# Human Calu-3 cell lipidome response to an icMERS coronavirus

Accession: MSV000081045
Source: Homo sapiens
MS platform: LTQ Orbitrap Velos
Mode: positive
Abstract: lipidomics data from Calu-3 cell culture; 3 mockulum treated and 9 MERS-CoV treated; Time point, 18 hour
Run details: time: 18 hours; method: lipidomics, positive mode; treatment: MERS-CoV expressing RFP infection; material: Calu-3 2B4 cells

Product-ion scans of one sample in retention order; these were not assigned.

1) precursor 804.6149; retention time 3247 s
strong (>30%): 605.6618 649.6003 745.5525 746.6196
medium (5-30%): 184.0157 619.6976 621.5740 761.5229

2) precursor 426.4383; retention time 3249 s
strong (>30%): 408.4427 409.4347
medium (5-30%): 226.2566 259.2639 268.3265 296.3506 352.3449 354.3558 366.4151 391.2871 396.4894
weak (<5%): 136.9874 198.2068 237.2119 239.1348 390.2935 417.8094

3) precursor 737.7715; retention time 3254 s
strong (>30%): 368.3869 369.3903 370.3935
medium (5-30%): 184.0725 361.2728 362.2747 387.2877 388.2917 639.4374
weak (<5%): 185.0766 350.2461 351.2445

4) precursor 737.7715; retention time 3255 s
strong (>30%): 369.4434 370.4210
medium (5-30%): 350.2580 376.3033 377.2980 679.5798 719.6351
weak (<5%): 351.2881

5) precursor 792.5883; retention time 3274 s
strong (>30%): 184.0141 651.5734
medium (5-30%): 607.6069

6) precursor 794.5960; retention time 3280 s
strong (>30%): 183.9861 735.5311
medium (5-30%): 184.9779 611.5861

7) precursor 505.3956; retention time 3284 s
strong (>30%): 487.5427 488.4103
medium (5-30%): 221.1181 283.1375 355.1442 407.3791 433.4762 445.3353 448.8648 469.5295 486.7043 496.8479
weak (<5%): 123.1020 223.1130 405.3780 417.3352 459.5507 477.5540 489.2394

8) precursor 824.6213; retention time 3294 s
strong (>30%): 183.9766 625.5967 639.6972
medium (5-30%): 185.0616 490.5411 641.7382 683.7429 723.5525 726.6045 742.7144 764.7744 765.6855 766.7113 806.7563 807.6680
weak (<5%): 186.0688 737.6100 788.8587

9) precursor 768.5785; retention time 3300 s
strong (>30%): 184.0198
medium (5-30%): 185.0128 527.4204 627.6050 708.5829 709.5615
weak (<5%): 585.6387

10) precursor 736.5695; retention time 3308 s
strong (>30%): 184.0727
medium (5-30%): 185.0762 186.0770

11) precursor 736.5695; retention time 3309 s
strong (>30%): 184.0213
medium (5-30%): 185.0245 186.0016
weak (<5%): 378.3170

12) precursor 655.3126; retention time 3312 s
strong (>30%): 281.2429 340.0005 637.7481 638.4131
medium (5-30%): 263.2364 283.2637 341.2778 369.4212 531.4934 599.2641 636.6584
weak (<5%): 371.2188 619.4519

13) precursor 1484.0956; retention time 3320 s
strong (>30%): 716.7089 718.7629 719.6207 742.6423 766.6308 768.7524
medium (5-30%): 692.6984 721.6448 722.9617 724.5554 730.7310 749.8063 758.8752 760.7396 765.7831 769.3755 792.7916 949.2230 950.0856 975.7108 1216.1506 1425.1461

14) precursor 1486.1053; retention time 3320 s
strong (>30%): 718.6421 744.7803 768.7080
medium (5-30%): 599.7602 723.6044 726.5815 732.6808 742.6188 743.7540 756.7463 758.8742 782.7478 951.9319 1427.0531
weak (<5%): 770.7266 794.6810 901.7571

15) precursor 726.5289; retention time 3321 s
strong (>30%): 362.2377 364.2457 365.2433 366.2316 708.5540
medium (5-30%): 361.2485 363.3095 601.5417 602.5294 667.5255 707.5817

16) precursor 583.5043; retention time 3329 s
strong (>30%): 279.2274 565.5869
medium (5-30%): 201.1609 203.0974 261.1975 267.1505 269.1577 277.2160 285.1950 287.2054 425.5186 491.5818 509.4898 527.4628
weak (<5%): 271.2010 547.5674

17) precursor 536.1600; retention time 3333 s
strong (>30%): 149.0446 281.0504 299.0608 415.0359
medium (5-30%): 147.0654 221.0841 223.0633 282.0510 326.9650 341.0172 344.9755 359.0279 416.0367
weak (<5%): 300.0616

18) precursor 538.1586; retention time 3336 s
strong (>30%): 147.0655 149.0446 281.0508 282.0511 283.0481 299.0609 300.0617 301.0586 417.0338
medium (5-30%): 150.0437 151.0413 221.0841 223.0653 326.9645 327.9654 328.9629 341.0172 342.0178 343.0149 346.9734 415.0356 416.0367

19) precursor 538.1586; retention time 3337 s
strong (>30%): 504.5921 505.2443 520.4254 521.1594
medium (5-30%): 281.2834 282.2090 283.1615 299.0857 503.7977
weak (<5%): 301.2223

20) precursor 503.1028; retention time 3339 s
strong (>30%): 147.0651 149.0443 281.0499 299.0603 326.9643 415.0349
medium (5-30%): 167.0549 221.0836 239.0939 341.0165 344.9748 359.0269

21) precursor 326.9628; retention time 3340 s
strong (>30%): 250.9829 267.0285 309.3857
medium (5-30%): 132.8472 149.1068 166.0108 266.0889 271.2448 281.3085 285.2963 308.3820 310.1981
weak (<5%): 175.0067 239.1614 265.2744

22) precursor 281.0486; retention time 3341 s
strong (>30%): 263.2105 264.2637
medium (5-30%): 203.1758 245.2237 246.2269 265.3202

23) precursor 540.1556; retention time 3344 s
strong (>30%): 149.0444 151.0411 281.0498 283.0472 284.0475 285.0445 301.0579
medium (5-30%): 147.0651 149.0618 223.0794 282.0508 299.0604 300.0604 302.0588 303.0547 328.9612 329.9623 330.9601 345.0116 346.9730 348.9698 419.0313

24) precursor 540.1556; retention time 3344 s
strong (>30%): 507.1603 523.1735
medium (5-30%): 283.0750 522.0722
weak (<5%): 285.1194

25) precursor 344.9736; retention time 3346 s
strong (>30%): 327.2345 328.2522
medium (5-30%): 95.0992 171.0366 172.9689 205.1242 309.0756 326.2255 329.1408 329.9565
weak (<5%): 177.1399 313.1666

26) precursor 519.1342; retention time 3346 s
strong (>30%): 149.0444 281.0499 299.0602
medium (5-30%): 147.0651 221.0841 223.0634 326.9648 341.0167 344.9752 359.0279 415.0344

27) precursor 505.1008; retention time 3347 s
strong (>30%): 147.0651 149.0443 281.0500 283.0470 301.0577 328.9620 417.0327
medium (5-30%): 149.0619 150.0429 151.0412 221.0836 223.0795 282.0505 299.0604 300.0614 326.9635 327.9638 343.0146 345.9734 346.9724 361.0239 445.2690

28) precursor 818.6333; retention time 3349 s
strong (>30%): 184.0117 759.5818 760.6315
medium (5-30%): 552.4478 633.6417 677.5770 758.6999
weak (<5%): 800.7641

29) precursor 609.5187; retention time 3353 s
strong (>30%): 279.2980 305.3217 591.6292
medium (5-30%): 161.1696 175.1147 185.1333 203.1480 267.2706 269.2591 277.2963 285.2898 287.2844 311.2944 355.1732 517.6646 535.6290 553.5230 573.6980
weak (<5%): 199.1514 303.3450 313.3712 551.6310

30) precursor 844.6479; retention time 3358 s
strong (>30%): 184.0726
medium (5-30%): 146.9812 639.5551 661.5410 785.5363
weak (<5%): 405.4613

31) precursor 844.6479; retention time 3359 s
strong (>30%): 785.6432 786.7111
medium (5-30%): 659.6862 661.7656 784.6369 826.8002
weak (<5%): 184.0200

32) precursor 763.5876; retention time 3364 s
strong (>30%): 183.9723 184.9883
medium (5-30%): 185.9809

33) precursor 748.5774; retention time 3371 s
strong (>30%): 183.9814
medium (5-30%): 364.2398 385.2714 705.5112

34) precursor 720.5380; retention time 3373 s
strong (>30%): 184.0727
medium (5-30%): 185.0765 579.5229
weak (<5%): 186.0772

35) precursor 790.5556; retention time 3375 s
strong (>30%): 184.0727 185.0763
medium (5-30%): 146.9813 186.0771 187.0805 731.4947
weak (<5%): 124.9993 607.5009

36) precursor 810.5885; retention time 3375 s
strong (>30%): 184.0728
medium (5-30%): 146.9816 604.5377 626.5186
weak (<5%): 627.5230 750.5114

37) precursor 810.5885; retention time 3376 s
strong (>30%): 750.6906 751.5286
medium (5-30%): 184.0209 626.6672 627.6498 749.9896

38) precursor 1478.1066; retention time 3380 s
strong (>30%): 718.6289 760.6466
medium (5-30%): 692.6434 732.6348 734.6769 744.5981 745.5784 746.8258 761.6462 774.7482 786.6983 787.7218 943.5586 1419.2295
weak (<5%): 800.7802 803.7386 1073.9142

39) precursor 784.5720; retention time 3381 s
strong (>30%): 146.9813 184.0726 600.5014 601.5044 724.4941 725.4974
medium (5-30%): 147.9846 164.0078 487.2194 577.5167 578.5201 579.5231 599.4983 643.5037 741.4792 784.5778
weak (<5%): 120.9656 148.9853

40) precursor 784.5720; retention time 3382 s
strong (>30%): 724.6583 725.5831
medium (5-30%): 184.0172 600.6485 601.6336 723.7885 741.5786

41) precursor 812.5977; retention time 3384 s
strong (>30%): 184.0184
medium (5-30%): 185.0016 752.6294
weak (<5%): 751.7145 753.6034

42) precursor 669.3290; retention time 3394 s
strong (>30%): 295.3092 339.9999 652.2012
medium (5-30%): 277.3080 294.6969 296.2257 653.2352
weak (<5%): 340.9753

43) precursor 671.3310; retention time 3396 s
strong (>30%): 295.3017 297.2959 654.3944
medium (5-30%): 277.2842 296.2920 340.0529 341.0002 342.1595 652.9884 653.7733

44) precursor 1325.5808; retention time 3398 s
strong (>30%): 760.6833 786.6054
medium (5-30%): 473.3731 540.5859 566.6313 770.7760 1136.3455 1152.5138 1191.8350 1265.2949 1265.8983
weak (<5%): 787.6940 938.6380 1202.8621

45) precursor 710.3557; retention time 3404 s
strong (>30%): 266.2830 267.2866
medium (5-30%): 120.9654 164.0078 184.0723 268.2888 427.2191 547.5065 569.4877 667.4633
weak (<5%): 279.2679

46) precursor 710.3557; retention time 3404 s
strong (>30%): 266.2986 667.5939
medium (5-30%): 267.3203 386.3748 587.6559 691.7305 692.7932 693.7886
weak (<5%): 164.0458 563.6852 569.6600 586.7547 653.6342 666.4835

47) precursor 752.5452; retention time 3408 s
strong (>30%): 364.3242 365.3077 390.3369 392.3456 393.3173 394.3234 611.6320 734.6329
medium (5-30%): 359.3012 360.3162 361.2996 363.3387 366.3001 387.3646 388.3379 389.3948 391.4524 733.7302
weak (<5%): 693.5053

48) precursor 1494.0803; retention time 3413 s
strong (>30%): 627.6390 726.7933 732.7661 734.7256 760.6656 768.5714
medium (5-30%): 364.3132 603.6122 708.4824 719.7617 733.8094 744.6721 748.7725 750.5177 761.7699 762.7507 774.8622 775.7737 776.7520 788.8689 943.7877 990.9855

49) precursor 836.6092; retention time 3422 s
strong (>30%): 184.0002
medium (5-30%): 651.5919 776.6103 777.6127

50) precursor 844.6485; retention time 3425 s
strong (>30%): 184.0725
medium (5-30%): 146.9810 310.0023 462.3314 659.5955 661.5359 785.5240
weak (<5%): 309.0043

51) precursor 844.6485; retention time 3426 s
strong (>30%): 659.6226
medium (5-30%): 462.3513 703.6228 784.6045 785.5777 786.6907 826.7241
weak (<5%): 183.9833

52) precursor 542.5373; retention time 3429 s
strong (>30%): 524.5287
medium (5-30%): 257.2654 266.2829 267.2866 268.2899 284.2933 285.2971 286.3001 303.3082 506.5187
weak (<5%): 256.2617

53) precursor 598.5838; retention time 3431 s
strong (>30%): 580.6497 581.4937 598.5856
medium (5-30%): 294.2789 465.4680 493.5750 521.5518 540.5909 562.5453
weak (<5%): 171.0787 269.2810 270.2790 280.2597 293.2653 367.4188 395.3113 437.4497 535.6701 538.4921 542.4496 543.5084 579.7570

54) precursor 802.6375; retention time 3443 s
strong (>30%): 184.0231
medium (5-30%): 185.0052 185.9938 390.3378 413.4225 416.4634 603.6003 617.7639 743.6890 744.6722 784.7401
weak (<5%): 387.2933 442.3928

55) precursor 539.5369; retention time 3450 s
strong (>30%): 282.3464 283.3100
medium (5-30%): 299.3532 300.3443 301.3304 520.6572 521.6182

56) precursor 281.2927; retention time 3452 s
strong (>30%): 246.3002 263.2842 264.2997 265.2935
medium (5-30%): 97.0588 125.0993 135.0429 170.1561 183.2271 221.2072 235.2420 247.2848
weak (<5%): 113.0937 128.1523 212.2067

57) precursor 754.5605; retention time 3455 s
strong (>30%): 364.2970 365.2666 366.2526 390.3251 391.3064 736.6353
medium (5-30%): 389.3264 613.6090 695.5419 711.5417 735.6821
weak (<5%): 266.2782

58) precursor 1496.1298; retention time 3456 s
strong (>30%): 184.0724
medium (5-30%): 124.9986 130.0976 177.0827 185.0759 245.9374 250.2669 327.6521 349.7968 488.2180 648.4280 669.5632 778.7591 805.4829 1136.7892 1484.0360

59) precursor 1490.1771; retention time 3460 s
strong (>30%): 744.6504 746.6404
medium (5-30%): 745.6921 758.6738 760.6967 927.6729 929.7218 1431.0933
weak (<5%): 720.7242

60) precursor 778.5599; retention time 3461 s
strong (>30%): 386.3146 390.2777 392.3321 393.3140 394.3088 760.6235
medium (5-30%): 183.9941 385.2945 387.2913 389.3275 734.5676 759.6230
weak (<5%): 464.4245 490.4849
